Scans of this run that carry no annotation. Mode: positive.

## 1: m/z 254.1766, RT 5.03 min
m/z | 相対強度
---: | ---:
98.0596 | 1295
103.0543 | 441
105.0657 | 496
121.1017 | 441
122.0987 | 634
124.0643 | 427
125.0740 | 454
125.0843 | 427
151.0886 | 510
165.0794 | 675
167.1159 | 2493
179.0529 | 496
190.1183 | 537
194.0923 | 950
195.1131 | 10000
196.1072 | 592
196.1211 | 937
210.0930 | 454
220.0579 | 454
220.0852 | 523
237.1393 | 565
240.9585 | 565

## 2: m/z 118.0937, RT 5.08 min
m/z | 相対強度
---: | ---:
71.9323 | 1727
91.0555 | 2364
96.0343 | 2909
102.0467 | 2909
114.0430 | 2091
118.0956 | 10000

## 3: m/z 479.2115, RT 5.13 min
m/z | 相対強度
---: | ---:
84.0638 | 701
102.0529 | 623
142.0668 | 798
144.0761 | 914
156.0454 | 1187
158.0586 | 1109
185.0738 | 642
185.1050 | 681
191.0820 | 623
200.0935 | 875
212.1326 | 662
220.1011 | 623
225.9006 | 623
272.1137 | 1401
379.0298 | 662
399.1703 | 856
416.1023 | 837
417.1420 | 778
417.1723 | 10000
418.1806 | 2898
419.1964 | 662
421.9905 | 681

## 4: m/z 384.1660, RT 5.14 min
m/z | 相対強度
---: | ---:
84.0427 | 1666
94.0679 | 2205
121.0788 | 6987
121.1151 | 1774
146.0556 | 3118
159.0911 | 1774
170.0256 | 2151
187.0743 | 1666
193.0636 | 1827
206.0872 | 1882
227.8928 | 1827
232.1047 | 10000
232.1200 | 5322
241.1842 | 1936
250.1192 | 7959
251.1283 | 2527
297.0500 | 1774
313.0370 | 1774
322.1569 | 1827
338.9833 | 1936
364.1519 | 1720
371.7277 | 2742

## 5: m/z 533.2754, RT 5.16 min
m/z | 相対強度
---: | ---:
106.0664 | 1426
183.1152 | 1595
183.1246 | 1575
195.0943 | 2170
211.0850 | 4661
212.0845 | 1702
212.0891 | 1809
212.1072 | 3596
224.0929 | 3000
227.1286 | 1426
240.1115 | 2703
241.0973 | 4382
258.1238 | 3042
270.1210 | 1447
368.1601 | 1787
368.1747 | 1660
369.1560 | 3850
369.1863 | 2340
386.1821 | 3127
497.2140 | 2297
515.2288 | 10000
516.2294 | 3872

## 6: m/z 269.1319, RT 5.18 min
m/z | 相対強度
---: | ---:
84.0436 | 9292
130.0491 | 10000
136.0604 | 2854
137.0703 | 2825
147.0772 | 2705
172.0784 | 3176
180.0804 | 3000
181.0760 | 4119
182.0804 | 3059
186.0820 | 4529
193.0822 | 3853
194.0891 | 6587
196.0951 | 3381
202.0948 | 3118
207.0957 | 3911
207.1113 | 2588
210.1096 | 2942
211.0883 | 7500
212.0918 | 4675
212.1093 | 3000
222.1059 | 4529
240.1123 | 3088

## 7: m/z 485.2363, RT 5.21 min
m/z | 相対強度
---: | ---:
92.0503 | 1178
109.0780 | 978
156.0760 | 677
175.0891 | 822
184.0744 | 634
201.0789 | 733
202.0853 | 1511
203.0846 | 856
212.0661 | 1311
212.0781 | 733
220.1116 | 1055
221.0937 | 745
230.0824 | 6699
230.1064 | 589
231.0876 | 967
238.1178 | 10000
238.1388 | 1011
239.1201 | 1111
248.0901 | 7822
248.1048 | 1322
248.1199 | 944
249.0897 | 822

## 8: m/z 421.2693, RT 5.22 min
m/z | 相対強度
---: | ---:
84.0806 | 4072
111.0935 | 3572
142.0840 | 3715
147.0750 | 10000
152.0745 | 4000
173.0909 | 4930
311.2468 | 3857
330.1933 | 6000
330.6970 | 4787
334.7083 | 4143
339.2048 | 5000
339.2361 | 3572
348.7099 | 4143
352.7102 | 4430
365.7136 | 6287
369.7293 | 7000
370.2264 | 4143
374.7257 | 4857
383.7248 | 9148
384.2225 | 7213
404.2233 | 4143
421.2680 | 4713

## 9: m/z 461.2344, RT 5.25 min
m/z | 相対強度
---: | ---:
84.0433 | 1331
110.0734 | 1116
156.0808 | 1037
158.0956 | 1076
162.0796 | 979
171.0932 | 959
187.1217 | 5557
198.1130 | 979
213.1369 | 7183
213.1591 | 959
227.1581 | 1350
244.1214 | 1898
252.0719 | 1663
271.1479 | 1213
272.1597 | 1331
317.1370 | 1213
317.1475 | 1448
317.1728 | 1546
318.1533 | 1017
332.1519 | 1742
334.1239 | 1076
417.2147 | 10000

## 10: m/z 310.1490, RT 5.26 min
m/z | 相対強度
---: | ---:
91.0555 | 6440
116.0468 | 4519
116.0497 | 4634
116.0536 | 4690
116.0874 | 1864
118.0641 | 2429
130.0471 | 3503
130.0633 | 4915
146.0639 | 3389
152.0687 | 1978
161.0707 | 4351
162.0527 | 10000
163.0562 | 4575
179.0816 | 3616
240.9038 | 2485
245.0883 | 2317
246.1089 | 1921
262.0643 | 2769
264.1195 | 3560
266.1779 | 2090
292.1101 | 5425
292.1278 | 2203

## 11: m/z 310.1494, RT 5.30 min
m/z | 相対強度
---: | ---:
89.0432 | 1050
91.0546 | 1050
106.0641 | 2045
116.0441 | 884
116.0514 | 1989
117.0726 | 1160
120.0458 | 1879
130.0480 | 865
132.0825 | 1197
135.0923 | 1050
143.0784 | 1031
146.0583 | 1215
161.0728 | 2209
162.0545 | 10000
162.0888 | 1344
163.0630 | 4216
179.0869 | 884
189.0993 | 1179
245.0934 | 2578
262.0757 | 1013
264.1215 | 1824
292.1052 | 1603

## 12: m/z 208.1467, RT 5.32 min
m/z | 相対強度
---: | ---:
87.0485 | 1656
91.0569 | 1847
103.0621 | 2039
105.0656 | 3567
107.0473 | 3630
112.0848 | 1592
121.0494 | 1783
125.0090 | 1656
131.0485 | 2039
147.0275 | 1528
149.0581 | 10000
150.0654 | 4521
153.9547 | 1720
164.0371 | 2102
164.1469 | 1592
165.0338 | 4204
174.0897 | 1847
175.0363 | 2039
182.9867 | 1592
186.1311 | 2102
192.1012 | 1720
198.0148 | 1465

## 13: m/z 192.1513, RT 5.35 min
m/z | 相対強度
---: | ---:
79.0558 | 1498
82.0548 | 472
89.0378 | 456
90.0466 | 912
98.0232 | 537
103.0561 | 668
103.0652 | 472
105.0703 | 8486
106.0731 | 912
107.0511 | 1857
107.0790 | 407
118.0408 | 1091
119.0618 | 537
121.0629 | 505
126.0569 | 374
133.0649 | 10000
133.0927 | 537
134.0676 | 1921
135.0453 | 7671
135.0709 | 456
175.0201 | 537
175.1173 | 456

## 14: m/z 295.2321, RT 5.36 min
m/z | 相対強度
---: | ---:
84.0820 | 440
85.0265 | 468
106.0644 | 1114
110.0328 | 701
139.0873 | 482
152.0560 | 10000
153.0393 | 894
169.9518 | 550
182.1295 | 770
186.1207 | 495
193.0147 | 482
193.0997 | 468
193.1168 | 495
222.1293 | 536
236.1594 | 605
236.1721 | 536
236.1859 | 770
237.1773 | 798
264.1445 | 784
278.1807 | 2201
278.2193 | 715
283.0713 | 454

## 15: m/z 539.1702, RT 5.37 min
m/z | 相対強度
---: | ---:
180.0661 | 6239
196.0583 | 2640
197.0936 | 3923
241.0842 | 2729
242.0648 | 5532
244.0814 | 2271
305.1116 | 2153
307.1146 | 4970
323.0931 | 3717
369.0921 | 2816
415.0983 | 4808
433.1065 | 5781
433.1241 | 2258
451.1227 | 3939
457.1061 | 2507
461.0994 | 1961
475.1165 | 6845
479.1143 | 5296
493.1321 | 7859
497.1291 | 3246
521.1226 | 10000
539.1758 | 2773

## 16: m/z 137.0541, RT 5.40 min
m/z | 相対強度
---: | ---:
91.0642 | 3553
92.1014 | 1184
94.0375 | 3684
105.0405 | 10000
107.0489 | 3026
108.0681 | 2369
110.0376 | 6319
112.0475 | 3553
114.0413 | 4080
119.0366 | 9871
121.0343 | 3422
129.9956 | 3949

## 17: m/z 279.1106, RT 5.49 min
m/z | 相対強度
---: | ---:
95.0586 | 1161
100.9676 | 1719
118.9440 | 1094
121.0275 | 1094
135.9455 | 2791
136.9522 | 3503
149.0229 | 8462
149.0427 | 1094
153.9526 | 3528
153.9615 | 2700
158.9705 | 1964
162.9671 | 1875
171.0369 | 1384
176.9843 | 10000
194.9967 | 3215
196.0018 | 2120
201.0461 | 2455
202.9996 | 3347
204.0039 | 1049
219.0541 | 3459
238.0480 | 1964
279.1082 | 4219

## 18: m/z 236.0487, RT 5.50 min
m/z | 相対強度
---: | ---:
90.9480 | 3176
106.9934 | 4055
116.9632 | 2297
117.9586 | 2095
118.0667 | 2162
125.0030 | 3647
136.9544 | 2500
145.0738 | 2634
146.0897 | 2634
147.0776 | 2297
148.9845 | 3242
149.0582 | 4055
152.9943 | 2703
153.9566 | 2297
161.0618 | 4189
175.0423 | 2433
176.0707 | 2297
176.9863 | 10000
177.0551 | 7363
187.0805 | 2433
202.9675 | 2230
234.1821 | 2095

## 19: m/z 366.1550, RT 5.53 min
m/z | 相対強度
---: | ---:
103.0544 | 5073
104.0507 | 2830
121.0751 | 8633
130.0502 | 7607
130.0645 | 9316
131.0519 | 3804
147.0746 | 4487
173.0687 | 2781
174.0563 | 5317
177.0782 | 4731
187.0870 | 6001
202.0513 | 9072
203.0522 | 7026
204.1104 | 2878
219.0771 | 10000
220.0610 | 5708
221.0656 | 7803
232.1104 | 3708
237.0844 | 2878
330.1055 | 3950
348.1214 | 4634
366.1538 | 2927

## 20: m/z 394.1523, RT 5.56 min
m/z | 相対強度
---: | ---:
84.0441 | 1635
92.0486 | 2244
96.0448 | 1483
99.0455 | 2472
118.0850 | 1445
130.0484 | 2129
143.0307 | 1331
153.1125 | 1597
162.0582 | 2472
172.0637 | 1331
177.0857 | 1331
188.0914 | 1901
211.9921 | 1559
221.9176 | 1406
230.0503 | 4678
248.0546 | 10000
265.0847 | 8823
265.1013 | 1483
265.1399 | 1521
319.0911 | 3955
344.1287 | 1406
348.1585 | 2015

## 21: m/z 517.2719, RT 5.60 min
m/z | 相対強度
---: | ---:
84.0468 | 1432
102.0575 | 973
121.0748 | 4460
130.0490 | 1216
133.1033 | 1054
158.0636 | 973
187.0897 | 1189
196.0872 | 892
209.0027 | 973
212.0701 | 946
226.1215 | 1054
232.1060 | 2783
250.1195 | 10000
250.1648 | 892
251.1213 | 1027
332.1299 | 1000
370.1841 | 1135
370.2799 | 919
429.0871 | 1298
436.1323 | 1000
451.1605 | 1081
506.1291 | 1000

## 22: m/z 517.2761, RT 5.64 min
m/z | 相対強度
---: | ---:
121.0757 | 3357
122.0788 | 339
186.1009 | 321
187.0861 | 507
232.1078 | 2432
232.1283 | 297
233.0940 | 604
233.1086 | 445
250.1182 | 10000
251.1215 | 1157

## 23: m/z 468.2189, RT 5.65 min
m/z | 相対強度
---: | ---:
87.0542 | 4145
88.0468 | 3900
121.0747 | 3900
133.0786 | 3900
136.0762 | 3900
170.0855 | 3900
174.1018 | 4268
175.0808 | 4877
175.0912 | 6097
185.0691 | 6826
206.0081 | 4390
232.1051 | 10000
234.9464 | 5729
237.0889 | 4023
242.0987 | 6949
247.1101 | 4023
276.0608 | 4510
280.0915 | 4023
312.1169 | 4023
323.1798 | 4145
420.7744 | 3900
449.2117 | 4390

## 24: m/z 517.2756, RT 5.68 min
m/z | 相対強度
---: | ---:
84.0446 | 283
104.0492 | 206
106.0655 | 255
121.0757 | 3787
122.0794 | 277
130.0481 | 267
186.1025 | 293
187.0888 | 680
232.1076 | 2979
233.0913 | 491
233.1117 | 270
250.1179 | 10000
250.1582 | 461
251.1227 | 1063
499.2301 | 229

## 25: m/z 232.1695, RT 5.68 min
m/z | 相対強度
---: | ---:
85.0284 | 10000
86.0313 | 729
144.1029 | 575
173.0814 | 1799
174.0830 | 205

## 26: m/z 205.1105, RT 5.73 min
m/z | 相対強度
---: | ---:
89.0393 | 1757
90.0460 | 2230
112.0961 | 1824
121.0764 | 2634
131.0695 | 1892
136.9544 | 1959
137.0422 | 1824
140.1092 | 2028
145.0745 | 3647
148.9848 | 1757
151.0134 | 2028
151.9648 | 2162
153.9585 | 1824
154.0516 | 2230
159.0910 | 1959
159.9630 | 2162
165.0366 | 1757
176.1154 | 2297
177.0898 | 2095
187.0862 | 10000
187.1130 | 3176
203.0831 | 2297

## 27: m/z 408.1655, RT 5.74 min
m/z | 相対強度
---: | ---:
84.0427 | 4158
130.0472 | 6090
130.0693 | 5000
156.0444 | 6637
158.0588 | 3466
159.0681 | 4653
168.0584 | 3862
171.0443 | 3910
172.0764 | 5248
190.0868 | 3961
198.0579 | 4704
217.0967 | 5100
218.0808 | 9209
233.0889 | 3662
244.0615 | 9209
261.0874 | 10000
262.0684 | 8019
263.0760 | 7627
279.0966 | 8469
364.1367 | 8418
390.1317 | 5794
408.1663 | 5000

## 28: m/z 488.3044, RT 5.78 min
m/z | 相対強度
---: | ---:
102.0900 | 7962
116.0841 | 8780
147.0627 | 6943
147.0943 | 7349
153.1068 | 6531
156.1047 | 6330
156.1181 | 8574
166.0549 | 6943
203.0788 | 7144
216.0838 | 6737
221.0195 | 6737
222.9399 | 6330
241.0935 | 8574
249.8961 | 6737
276.0404 | 7349
276.1293 | 10000
293.0767 | 6737
312.0303 | 6330
332.1438 | 6330
337.1256 | 6737
357.1371 | 7555
451.8371 | 6531

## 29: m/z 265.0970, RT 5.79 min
m/z | 相対強度
---: | ---:
84.0448 | 1633
91.0541 | 1399
92.0494 | 284
93.0694 | 761
93.0775 | 331
94.0682 | 231
103.0531 | 1672
121.0647 | 10000
121.0773 | 1276
122.0689 | 242
130.0493 | 1606
130.0575 | 676
130.0680 | 550
138.0909 | 1492
175.0866 | 1979
176.9803 | 300
203.0784 | 1472
221.1284 | 1934
221.1590 | 281
239.0825 | 231
250.1075 | 4792
250.1392 | 296

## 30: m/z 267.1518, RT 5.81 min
m/z | 相対強度
---: | ---:
84.0449 | 1885
91.0544 | 908
93.0695 | 550
103.0546 | 1243
121.0645 | 10000
122.0676 | 908
130.0503 | 1807
130.0629 | 251
138.0911 | 1404
175.0881 | 229
203.0814 | 260
204.1046 | 218
221.1291 | 1456
250.1070 | 2979
251.1113 | 562
